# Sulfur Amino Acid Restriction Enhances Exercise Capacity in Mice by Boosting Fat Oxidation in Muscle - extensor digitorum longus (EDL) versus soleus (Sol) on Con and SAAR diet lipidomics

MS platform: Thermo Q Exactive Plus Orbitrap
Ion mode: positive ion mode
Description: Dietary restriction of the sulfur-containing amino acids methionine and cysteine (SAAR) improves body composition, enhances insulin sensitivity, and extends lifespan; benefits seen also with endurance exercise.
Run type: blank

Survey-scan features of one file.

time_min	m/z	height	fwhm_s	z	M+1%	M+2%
11.54	301.140	5.7e4	16	-	-	-
11.54	252.167	4.6e4	37	-	-	-
11.54	436.253	4.3e4	7	-	-	-
11.57	517.255	1.2e5	180	-	-	-
11.57	261.130	1.1e5	399	-	-	-
11.57	783.573	8.8e4	9	-	-	-
11.57	416.372	6.7e4	11	-	-	-
11.57	612.555	5.6e4	37	-	-	-
11.57	413.361	3.9e4	9	-	-	-
11.57	281.247	3.9e4	22	-	-	-
11.57	680.479	3.7e4	23	-	-	-
11.59	393.296	1.7e5	10	1	39	-
11.59	470.419	1.2e5	16	-	-	-
11.59	456.440	1.1e5	9	-	-	-
11.59	439.413	9.9e4	10	-	-	-
11.59	569.904	9.2e4	181	-	-	-
11.59	259.190	8.1e4	7	-	-	-
11.59	458.419	7.5e4	7	-	-	-
11.59	274.273	5.2e4	70	-	-	-
11.59	304.284	5.2e4	99	-	-	-
11.59	474.341	4.3e4	11	-	-	-
11.59	612.503	3.5e4	23	-	-	-
11.59	263.163	3.3e4	13	-	-	-
11.59	338.003	3.2e4	20	-	-	-
11.62	444.404	4.5e4	9	-	-	-
11.62	284.266	4.5e4	17	-	-	-
11.62	542.477	4.5e4	27	-	-	-
11.62	399.346	4.3e4	16	-	-	-
11.62	740.597	4.2e4	17	-	-	-
11.62	660.487	3.5e4	19	-	-	-
11.64	378.229	2.2e5	10	-	-	-
11.64	582.544	1.0e5	26	-	-	-
11.64	429.372	9.8e4	11	-	-	-
11.64	588.446	6.9e4	9	-	-	-
11.64	787.747	3.0e4	16	-	-	-
11.66	705.635	8.3e4	56	-	-	-
11.66	637.468	4.3e4	17	-	-	-
11.66	547.402	4.3e4	13	-	-	-
11.66	527.434	3.6e4	34	-	-	-
11.66	762.556	3.2e4	11	-	-	-
